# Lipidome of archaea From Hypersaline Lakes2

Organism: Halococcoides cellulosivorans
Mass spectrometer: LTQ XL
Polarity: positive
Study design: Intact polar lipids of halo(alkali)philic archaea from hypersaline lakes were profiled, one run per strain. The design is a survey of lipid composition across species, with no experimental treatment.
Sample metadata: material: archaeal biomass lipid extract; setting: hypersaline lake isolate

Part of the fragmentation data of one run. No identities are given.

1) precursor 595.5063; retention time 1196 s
m/z  rel. int.
371.274  100
313.299  53
357.297  52
507.499  42
177.162  37
133.101  32
265.210  27
551.493  26
221.227  25
508.518  12
309.361  11
372.392  11
358.399  10
269.333  10
314.374  9
353.355  8
552.603  8
283.276  7
327.256  6
161.169  5
419.489  4
463.545  4

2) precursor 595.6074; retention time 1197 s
m/z  rel. int.
371.304  100
313.241  56
357.208  49
133.127  36
177.173  35
507.444  34
551.422  29
368.396  26
265.285  26
309.345  25
221.221  22
353.413  14
372.420  13
283.268  11
358.261  10
314.300  9
327.383  9
508.483  8
552.502  8
577.211  8
161.161  7
463.454  5

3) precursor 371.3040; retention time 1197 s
m/z  rel. int.
133.135  100
89.063  53
283.299  36
265.261  32
353.257  20
309.294  8
284.355  8
239.279  6
178.172  6
328.387  5
195.195  4
131.048  4
309.986  2
174.823  2
219.080  2
354.431  2

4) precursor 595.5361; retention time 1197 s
m/z  rel. int.
371.298  100
313.336  61
357.263  54
133.175  39
507.523  38
177.225  37
551.544  28
265.220  27
221.217  22
309.294  15
353.240  13
372.232  13
358.262  12
314.299  12
283.253  10
552.604  10
161.177  9
508.487  8
327.204  7
269.310  7
419.508  6
401.085  5

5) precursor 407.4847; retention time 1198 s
m/z  rel. int.
360.358  100
361.372  25

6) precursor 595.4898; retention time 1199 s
m/z  rel. int.
371.351  100
313.286  57
357.225  50
507.519  33
133.175  32
551.460  28
265.285  24
221.173  23
372.351  14
353.368  14
508.451  12
314.365  11
309.257  11
552.549  11
358.331  9
283.256  7
463.470  7
269.175  6
419.453  5
401.229  4
178.220  3
577.265  3

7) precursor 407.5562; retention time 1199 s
m/z  rel. int.
360.405  100
361.420  25
362.375  3

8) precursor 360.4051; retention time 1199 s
m/z  rel. int.
292.313  100
313.484  15
294.262  15

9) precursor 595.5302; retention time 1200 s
m/z  rel. int.
371.252  100
357.313  65
313.292  51
177.169  35
507.532  30
551.546  27
265.158  24
221.097  21
309.179  16
358.434  12
353.239  12
372.260  12
314.315  10
508.564  9
283.241  8
552.598  7
327.305  7
401.086  6
161.168  5
463.482  4
577.234  3
489.557  3

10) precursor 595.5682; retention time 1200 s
m/z  rel. int.
371.231  100
313.287  59
357.265  56
133.127  37
507.490  32
177.211  32
265.263  28
221.151  25
551.465  24
314.390  15
577.440  14
372.378  12
327.324  12
283.269  11
353.227  11
358.374  10
579.480  9
508.605  9
576.417  6
269.325  6
161.184  5
552.531  5

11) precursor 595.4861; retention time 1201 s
m/z  rel. int.
371.338  100
313.373  62
357.295  57
507.539  39
177.109  36
133.112  36
551.528  29
221.136  28
265.204  25
353.236  16
372.268  15
309.169  13
508.493  11
358.355  10
283.138  8
161.126  7
327.218  7
552.520  7
269.274  7
489.017  4
401.078  4
577.277  4

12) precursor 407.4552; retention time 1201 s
m/z  rel. int.
360.398  100
361.414  25

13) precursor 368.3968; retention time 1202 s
m/z  rel. int.
350.399  100
351.387  87
333.334  74
207.214  8
235.271  8
203.244  7
83.083  6
352.277  6
263.231  6
334.335  5
139.105  5
181.183  4
153.115  4
237.288  4
223.204  4
133.139  3
225.190  3
231.229  3
251.297  3
211.155  3
185.217  3
219.207  2

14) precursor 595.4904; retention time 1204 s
m/z  rel. int.
371.258  100
313.243  60
357.239  58
507.472  37
177.210  36
133.113  35
551.528  34
265.226  31
221.057  23
372.333  18
309.248  16
353.208  15
358.280  14
508.506  12
283.225  11
314.285  10
327.322  9
552.440  7
463.463  6
401.172  5
266.132  5
489.190  4

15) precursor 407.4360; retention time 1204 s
m/z  rel. int.
361.443  100
362.368  13
363.254  3

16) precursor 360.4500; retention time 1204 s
m/z  rel. int.
343.298  100

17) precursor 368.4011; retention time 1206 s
m/z  rel. int.
333.415  100
315.329  23
97.124  12
165.197  10
352.379  9
179.230  8
263.313  8
237.279  6
203.246  6
205.243  6
253.220  5
334.413  5
181.136  5
123.100  5
307.190  4
269.209  4
171.186  3
217.250  3
133.115  3
227.260  3
245.207  3
182.979  3

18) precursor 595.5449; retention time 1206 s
m/z  rel. int.
371.304  100
313.248  61
357.264  49
507.445  43
177.133  40
133.115  35
265.273  30
551.439  28
221.278  22
309.268  17
372.394  13
353.250  11
358.374  10
552.578  9
283.276  9
508.594  8
269.214  8
463.422  8
314.348  8
327.319  7
401.029  7
161.178  5

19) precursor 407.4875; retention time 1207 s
m/z  rel. int.
360.409  100
361.415  25
362.417  3

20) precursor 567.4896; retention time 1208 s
m/z  rel. int.
371.372  100
285.267  54
329.273  44
133.167  38
177.230  35
479.480  26
523.466  23
265.258  21
221.155  18
309.351  15
353.311  12
372.386  11
283.246  10
327.305  9
255.278  9
524.553  7
241.293  7
286.334  6
161.193  5
435.477  5
480.481  5
391.470  4

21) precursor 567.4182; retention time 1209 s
m/z  rel. int.
371.356  100
285.251  51
329.298  43
133.096  39
479.445  37
523.462  31
265.181  30
221.254  20
309.208  18
372.401  14
353.323  13
480.509  11
283.216  11
328.675  11
286.259  9
327.316  9
330.309  9
524.495  6
549.112  5
435.501  4
391.475  4
266.329  3

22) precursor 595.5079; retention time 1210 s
m/z  rel. int.
371.242  100
357.268  54
313.343  52
177.124  35
507.515  33
133.141  29
551.517  28
221.098  20
265.157  20
309.238  15
372.367  14
283.208  10
575.411  10
353.266  10
358.321  9
508.478  8
314.252  7
463.497  7
327.257  7
161.174  7
552.500  6
576.540  4

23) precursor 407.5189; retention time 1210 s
m/z  rel. int.
360.406  100
361.390  26

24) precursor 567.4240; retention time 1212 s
m/z  rel. int.
371.306  100
329.300  53
285.262  51
133.131  41
479.455  36
177.152  36
523.534  26
265.279  23
221.238  22
372.410  16
309.320  15
327.264  11
353.298  10
286.335  9
524.562  9
330.344  7
283.287  7
161.123  7
480.547  5
373.364  4
549.242  4
461.162  4

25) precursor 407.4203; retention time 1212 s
m/z  rel. int.
360.360  100
361.411  26

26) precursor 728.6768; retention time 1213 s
m/z  rel. int.
683.528  100
684.504  32
711.343  29
459.298  26
205.218  24
313.329  24
357.318  23
726.753  20
487.372  16
177.224  14
712.603  12
221.194  11
391.463  9
249.116  9
309.152  9
360.410  9
709.022  8
265.294  7
710.164  6
353.256  6
358.276  6
369.446  6

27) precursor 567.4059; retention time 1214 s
m/z  rel. int.
371.268  100
285.323  57
329.352  50
133.166  41
479.466  41
177.175  38
265.242  30
523.441  23
221.140  22
309.282  16
372.380  13
327.224  9
330.358  9
353.293  7
480.557  7
524.652  6
283.238  6
435.443  5
328.714  5
373.353  4
175.096  3
266.261  3

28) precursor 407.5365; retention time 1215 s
m/z  rel. int.
361.422  100
362.444  14
389.328  3
391.479  3

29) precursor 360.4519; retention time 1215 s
m/z  rel. int.
358.591  100
343.270  73
217.277  47
345.296  16

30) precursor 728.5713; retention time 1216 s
m/z  rel. int.
683.595  100
390.438  48
684.534  44
459.388  31
313.307  31
711.479  26
357.303  24
205.161  21
726.733  20
712.559  16
487.362  14
265.242  13
177.212  12
221.253  11
249.193  10
710.804  8
639.496  8
406.380  8
309.310  8
370.348  7
725.756  6
415.320  6
